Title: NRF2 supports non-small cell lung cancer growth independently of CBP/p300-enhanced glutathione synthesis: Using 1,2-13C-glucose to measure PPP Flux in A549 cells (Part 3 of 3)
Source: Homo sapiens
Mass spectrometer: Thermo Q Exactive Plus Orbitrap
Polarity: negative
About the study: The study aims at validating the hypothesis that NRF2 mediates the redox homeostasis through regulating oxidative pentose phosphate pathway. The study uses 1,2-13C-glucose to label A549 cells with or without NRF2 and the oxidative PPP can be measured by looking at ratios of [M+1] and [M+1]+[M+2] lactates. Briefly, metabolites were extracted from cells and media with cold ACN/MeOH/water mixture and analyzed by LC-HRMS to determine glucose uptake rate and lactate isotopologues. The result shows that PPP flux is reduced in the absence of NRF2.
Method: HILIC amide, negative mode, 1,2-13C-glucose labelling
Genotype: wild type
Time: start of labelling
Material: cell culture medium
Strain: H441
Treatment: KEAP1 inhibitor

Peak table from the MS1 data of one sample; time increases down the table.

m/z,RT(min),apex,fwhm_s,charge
60.031,3.93,1.4e5,8,-
447.084,3.93,7.0e5,9,1
198.990,3.93,8.7e4,15,-
311.039,3.94,1.2e5,16,-
366.548,3.94,7.0e4,7,-
141.010,3.95,1.2e5,12,-
138.970,3.95,2.4e5,3,-
130.050,3.96,8.3e4,9,-
60.001,3.96,1.4e5,4,-
125.899,3.96,1.1e5,2,-
248.846,3.97,1.1e5,6,-
119.946,3.97,9.9e4,13,-
333.562,3.97,8.1e4,3,2
140.962,3.98,1.3e5,3,-
420.092,3.98,1.2e5,12,-
125.899,3.98,1.3e5,2,-
328.066,3.98,9.6e4,3,-
365.055,3.98,8.8e4,7,-
155.946,3.99,8.2e4,19,-
355.557,3.99,1.1e6,10,2
381.009,3.99,3.3e5,14,-
116.933,3.99,2.3e5,6,-
62.003,3.99,1.2e5,3,-
327.063,4.00,5.7e5,7,-
60.019,4.00,2.2e5,2,-
147.029,4.00,7.6e4,5,-
141.070,4.01,1.2e5,8,-
249.100,4.01,1.1e5,8,-
98.971,4.02,1.9e5,11,-
96.975,4.02,3.9e5,16,-
174.954,4.02,3.2e5,40,-
125.899,4.02,1.6e5,2,-
196.902,4.02,9.6e4,32,-
456.996,4.03,1.2e5,13,-
209.040,4.04,8.6e4,14,-
210.931,4.04,1.7e5,15,-
248.986,4.04,1.2e5,1,-
195.905,4.05,3.8e5,33,-
192.911,4.05,1.4e5,31,-
387.026,4.05,1.4e5,6,-
350.861,4.05,7.5e4,14,-
227.005,4.06,1.4e5,18,-
125.899,4.06,1.4e5,4,-
116.971,4.06,1.1e5,3,-
146.045,4.06,8.9e4,3,-
106.040,4.08,3.6e5,1,-
342.567,4.08,2.4e5,6,2
74.023,4.08,1.2e5,6,-
417.575,4.08,1.0e5,2,-
463.013,4.09,1.6e5,12,-
257.015,4.09,1.1e5,23,-
273.883,4.09,1.0e5,7,-
99.925,4.09,9.3e4,14,-
248.963,4.09,9.2e4,1,-
181.009,4.10,8.9e4,14,-
151.062,4.10,1.3e5,11,-
146.907,4.10,1.2e5,8,-
141.010,4.10,1.1e5,3,-
116.971,4.10,8.9e4,3,-
61.971,4.10,1.3e5,4,-
248.986,4.11,1.3e5,5,-
140.962,4.11,1.1e5,8,-
423.589,4.11,8.0e4,3,2
106.040,4.12,3.5e5,2,-
125.899,4.12,1.6e5,7,-
221.030,4.12,1.4e5,19,-
141.070,4.13,8.8e4,4,-
118.050,4.13,1.2e5,6,-
101.980,4.14,7.4e4,5,-
116.933,4.14,2.2e5,9,-
270.935,4.14,8.5e4,4,-
158.994,4.14,7.1e4,3,-
145.061,4.14,2.3e5,4,-
494.960,4.14,7.1e4,3,-
238.994,4.15,1.4e5,4,-
141.010,4.15,1.1e5,4,-
412.958,4.15,9.5e4,4,-
336.971,4.15,8.6e4,2,-
169.072,4.15,7.4e4,3,-
162.939,4.16,4.8e5,4,-
142.974,4.16,3.7e5,3,-
375.027,4.16,1.2e5,3,2
314.980,4.16,3.4e5,4,-
196.994,4.17,8.9e5,42,-
139.975,4.17,7.3e4,4,-
123.901,4.17,4.3e5,5,-
248.963,4.17,1.3e5,7,-
248.847,4.17,1.1e5,9,-
237.030,4.18,2.3e5,6,-
106.040,4.18,4.6e5,1,-
396.983,4.18,1.3e5,7,-
356.551,4.18,4.7e5,10,-
143.990,4.18,1.8e5,20,-
141.010,4.19,9.4e4,8,-
402.578,4.19,8.6e4,7,-
356.049,4.20,1.1e6,9,-
127.000,4.20,7.0e5,10,-
62.003,4.20,1.3e5,9,-
141.070,4.20,1.0e5,9,-
320.997,4.20,1.0e5,7,-
478.986,4.20,8.5e4,3,-
237.364,4.20,1.1e5,4,3
248.986,4.20,1.1e5,3,-
61.019,4.21,1.5e5,7,-
125.899,4.21,2.1e5,5,-
96.968,4.21,1.0e5,3,-
463.013,4.21,9.2e4,4,-
132.867,4.21,8.4e4,7,-
215.032,4.21,5.1e5,2,1
123.901,4.21,4.7e5,10,-
381.009,4.21,1.7e5,4,-
116.971,4.21,1.5e5,2,-
119.946,4.21,1.1e5,1,-
242.052,4.22,1.6e5,2,-
367.040,4.22,1.1e5,5,-
104.034,4.22,9.4e4,7,-
456.996,4.22,7.9e4,4,-
106.040,4.22,4.5e5,1,-
387.026,4.22,9.4e4,3,-
350.028,4.22,9.2e4,2,-
130.991,4.23,1.2e5,3,-
222.062,4.23,9.0e4,2,-
208.934,4.23,7.2e5,7,-
278.001,4.23,3.0e5,5,-
286.912,4.23,1.6e5,2,-
248.986,4.23,1.2e5,3,-
250.981,4.23,1.1e5,3,-
209.934,4.23,7.9e4,4,-
355.978,4.23,7.5e4,4,-
330.032,4.24,2.0e5,5,-
313.931,4.24,3.7e5,5,-
159.893,4.24,2.1e5,5,-
131.045,4.24,1.2e5,8,-
235.953,4.25,7.5e5,5,-
163.519,4.25,5.4e5,5,2
239.871,4.25,3.1e5,4,-
161.893,4.25,1.4e5,5,-
248.844,4.25,9.5e4,3,-
119.529,4.25,7.8e4,5,-
160.892,4.25,2.4e5,5,-
141.524,4.25,2.2e5,5,-
164.895,4.25,1.4e5,5,-
173.003,4.25,1.2e5,5,-
240.871,4.26,8.4e5,4,-
234.872,4.26,4.9e5,4,-
237.871,4.26,4.7e5,5,-
162.893,4.26,3.7e5,5,-
242.873,4.26,3.1e5,5,-
254.949,4.26,3.0e5,3,-
273.883,4.26,2.5e5,3,-
236.870,4.26,2.5e5,5,-
156.894,4.26,2.0e5,5,-
158.892,4.26,1.5e5,3,-
238.891,4.26,1.3e5,2,-
127.039,4.26,1.1e5,3,-
118.941,4.26,1.1e5,3,-
106.040,4.26,1.1e6,1,-
284.057,4.26,9.8e5,3,1
236.953,4.26,8.2e5,5,-
238.870,4.26,4.9e5,4,-
427.972,4.26,3.9e5,1,-
192.911,4.26,3.8e5,2,-
196.903,4.26,3.0e5,2,-
240.067,4.26,2.9e5,4,1
216.909,4.26,2.7e5,2,-
95.951,4.26,2.6e5,6,-
213.482,4.26,2.6e5,1,-
200.945,4.26,2.5e5,3,-
340.796,4.26,1.6e5,1,-
174.937,4.26,1.6e5,1,-
171.029,4.26,1.3e5,2,-
357.052,4.26,1.3e5,3,-
143.915,4.26,1.3e5,8,-
406.024,4.26,1.2e5,1,-
337.796,4.26,1.1e5,1,-
98.963,4.26,1.1e5,2,-
338.795,4.26,1.1e5,1,-
82.012,4.26,8.4e4,3,-
325.185,4.26,8.0e4,3,-
117.928,4.26,8.9e5,8,-
311.020,4.26,7.3e5,2,1
417.073,4.26,6.7e5,3,1
424.081,4.26,5.8e5,6,2
372.062,4.26,5.4e5,4,2
134.894,4.26,5.4e5,2,-
98.955,4.26,5.2e5,2,-
175.024,4.26,5.1e5,1,-
419.089,4.26,4.9e5,3,1
135.944,4.26,3.8e5,8,-
178.962,4.26,2.9e5,3,-
112.954,4.26,2.5e5,5,-
125.899,4.26,1.8e5,5,-
237.952,4.26,1.6e5,2,-
273.891,4.26,1.6e5,2,-
129.018,4.26,1.5e5,2,-
136.891,4.26,1.4e5,2,-
274.881,4.26,1.4e5,2,-
260.873,4.26,1.4e5,2,-
336.860,4.26,1.4e5,2,-
213.983,4.26,1.2e5,2,-
556.600,4.26,1.2e5,2,2
137.939,4.26,1.2e5,10,-
99.925,4.26,1.1e5,5,-
249.100,4.26,1.1e5,9,-
97.958,4.26,1.0e5,2,-
161.913,4.26,8.7e4,3,-
317.031,4.26,8.1e4,1,-
203.056,4.26,7.7e4,3,-
124.990,4.26,7.4e4,3,-
318.848,4.26,7.2e4,3,-
157.013,4.26,7.1e4,1,-
272.883,4.27,1.0e6,3,-
114.933,4.27,4.3e5,6,-
118.926,4.27,2.2e5,6,-
276.931,4.27,2.0e5,3,-
166.022,4.27,1.7e5,5,-
282.948,4.27,1.1e5,4,-
176.843,4.27,7.4e4,10,-
343.059,4.27,5.3e5,5,2
210.931,4.27,2.3e5,4,-
350.861,4.27,1.6e5,3,1
314.930,4.27,1.4e5,10,-
358.935,4.27,1.1e5,4,-
353.042,4.27,8.6e4,1,-
130.956,4.27,8.2e4,5,-
401.078,4.27,7.3e4,4,-
313.931,4.28,4.2e5,5,-
370.731,4.28,2.4e5,4,3
137.986,4.28,8.2e4,5,-
118.932,4.28,7.1e4,6,-
247.990,4.28,1.2e5,4,-
425.084,4.28,9.5e4,6,-
355.978,4.28,7.6e4,5,-
373.065,4.28,7.4e4,5,-
278.001,4.29,3.1e5,5,-
425.124,4.29,9.8e4,4,-
228.370,4.29,9.0e4,5,-
282.385,4.29,1.1e5,5,-
292.892,4.29,7.3e4,5,-
228.705,4.29,7.3e4,2,-
130.991,4.29,1.5e5,3,-
398.124,4.29,1.4e5,4,-
348.042,4.29,1.2e5,4,-
237.030,4.29,1.1e5,3,-
456.996,4.29,8.7e4,4,-
235.953,4.30,8.5e5,4,-
156.004,4.30,2.1e5,77,-
233.978,4.30,8.4e4,4,-
330.032,4.30,1.9e5,4,-
60.001,4.30,1.4e5,3,-
197.993,4.32,1.1e5,3,-
106.040,4.32,7.8e5,1,-
364.562,4.32,1.1e5,5,2
364.070,4.33,3.1e5,4,2
410.083,4.33,2.5e5,5,2
61.019,4.33,1.4e5,2,-
114.935,4.33,5.2e5,30,-
132.922,4.33,2.3e5,5,-
256.961,4.33,1.1e5,29,-
60.014,4.33,9.4e4,3,-
339.904,4.33,1.8e5,27,-
125.899,4.33,1.7e5,2,-
60.031,4.33,1.4e5,7,-
248.960,4.33,1.0e5,5,-
249.100,4.33,9.8e4,4,-
315.928,4.33,7.1e4,4,-
232.924,4.34,3.7e5,5,-
60.019,4.34,2.1e5,2,-
292.946,4.34,1.6e5,5,-
410.050,4.34,9.7e4,1,-
350.028,4.34,8.0e4,2,-
101.980,4.34,2.4e5,2,-
157.970,4.35,1.2e5,1,-
119.946,4.35,1.1e5,2,-
148.969,4.35,7.9e4,2,-
171.957,4.35,7.1e4,2,-
129.975,4.36,5.4e5,2,-
283.029,4.36,1.6e5,7,-
103.955,4.36,1.2e5,3,-
217.011,4.36,1.9e5,3,-
122.021,4.36,1.6e5,5,-
344.138,4.36,8.4e4,2,-
84.989,4.36,7.3e4,2,-
656.997,4.37,2.0e5,4,-
300.010,4.37,1.9e5,6,-
165.022,4.37,1.4e5,2,-
268.130,4.37,1.3e5,3,-
222.030,4.37,1.1e5,1,-
154.993,4.37,2.6e5,4,-
120.015,4.37,2.3e5,3,-
351.112,4.37,1.1e5,2,-
144.065,4.37,1.0e5,2,-
253.075,4.37,7.8e4,3,-
82.002,4.38,2.3e5,2,-
263.013,4.38,2.3e5,3,-
390.001,4.38,1.9e5,2,-
121.013,4.38,1.5e5,3,-
130.930,4.38,1.4e5,4,-
116.971,4.38,1.2e5,5,-
159.065,4.38,1.2e5,2,-
117.000,4.38,1.0e5,2,-
366.993,4.38,8.8e4,2,-
403.000,4.38,8.5e4,4,-
76.256,4.38,7.4e4,2,-
463.013,4.38,6.5e5,4,1
345.016,4.38,3.0e5,3,-
294.982,4.38,2.4e5,3,-
206.004,4.38,2.3e5,3,-
127.995,4.38,2.1e5,3,-
509.022,4.38,1.7e5,3,-
739.001,4.38,1.5e5,3,-
199.133,4.38,1.4e5,80,-
376.985,4.38,9.0e4,2,-
142.074,4.38,8.3e4,4,-
537.017,4.39,9.2e5,2,1
715.039,4.39,7.6e5,2,1
574.994,4.39,2.6e5,2,-
61.227,4.39,2.2e5,2,-
225.994,4.39,1.7e5,2,-
523.001,4.39,1.7e5,1,-
701.023,4.39,1.6e5,2,-
410.988,4.39,1.5e5,3,-
109.985,4.39,1.4e5,4,-
197.154,4.39,1.1e5,4,-
472.004,4.39,1.0e5,2,-
386.780,4.39,9.7e4,2,-
70.338,4.39,9.3e4,1,-
97.026,4.39,7.3e4,3,-
619.020,4.39,4.2e5,2,-
427.019,4.39,2.3e5,3,-
440.998,4.39,1.7e5,2,-
492.991,4.39,1.6e5,4,-
197.048,4.39,1.1e5,4,-
422.149,4.39,8.4e4,3,-
181.009,4.40,1.0e6,4,-
249.025,4.40,3.8e5,3,-
545.016,4.40,3.2e5,4,-
292.011,4.40,3.0e5,3,-
96.008,4.40,1.5e5,6,-
87.044,4.40,1.4e5,5,-
155.031,4.40,1.3e5,3,-
95.980,4.40,1.1e5,4,-
288.008,4.40,1.1e5,3,-
307.998,4.40,1.1e5,3,-
381.009,4.40,1.1e6,5,1
265.075,4.40,6.7e5,4,-
267.091,4.40,6.4e5,4,-
215.014,4.40,5.4e5,4,-
112.984,4.40,3.4e5,7,-
327.057,4.40,2.4e5,3,-
197.092,4.40,2.2e5,3,-
627.018,4.40,1.7e5,4,-
180.037,4.40,1.7e5,4,-
320.997,4.40,1.5e5,4,-
297.280,4.40,1.3e5,2,-
210.007,4.40,1.2e5,3,-
295.085,4.40,1.1e5,4,-
142.242,4.40,8.7e4,3,-
129.975,4.40,4.7e5,2,-
185.154,4.40,2.6e5,194,-
149.944,4.40,1.6e5,4,-
241.181,4.40,1.1e5,6,-
137.026,4.40,1.0e5,6,-
248.846,4.40,9.3e4,5,-
106.040,4.41,6.5e5,1,-
157.122,4.41,2.8e5,86,-
103.955,4.41,1.1e5,3,-
253.217,4.41,9.2e4,11,-
325.311,4.42,9.6e4,11,-
339.904,4.42,1.7e5,87,-
148.969,4.42,1.2e5,3,-
157.970,4.42,1.1e5,1,-
130.086,4.42,1.0e5,8,-
320.047,4.42,9.8e4,1,-
101.980,4.43,2.6e5,2,-
125.899,4.43,1.3e5,3,-
105.045,4.43,7.6e4,3,-
96.975,4.43,1.8e5,7,-
216.004,4.43,1.7e5,2,-
163.519,4.43,1.5e5,4,-
175.002,4.43,1.1e6,2,2
205.012,4.43,6.8e5,2,-
153.007,4.43,2.7e5,3,2
142.517,4.44,1.0e6,5,-
212.979,4.44,7.5e5,66,-
206.500,4.44,1.6e5,4,-
156.981,4.44,8.3e4,7,-
351.012,4.44,8.1e5,2,1
169.877,4.44,1.8e5,31,-
248.960,4.44,1.2e5,13,-
285.040,4.45,4.3e5,5,-
241.050,4.45,2.1e5,5,-
167.877,4.45,1.9e5,90,-
125.899,4.45,1.7e5,2,-
410.585,4.45,1.0e5,2,-
100.003,4.45,9.7e4,10,-
269.212,4.45,7.7e4,6,-
163.051,4.45,7.4e4,4,-
95.980,4.45,7.1e4,6,-
241.217,4.45,1.8e5,9,-
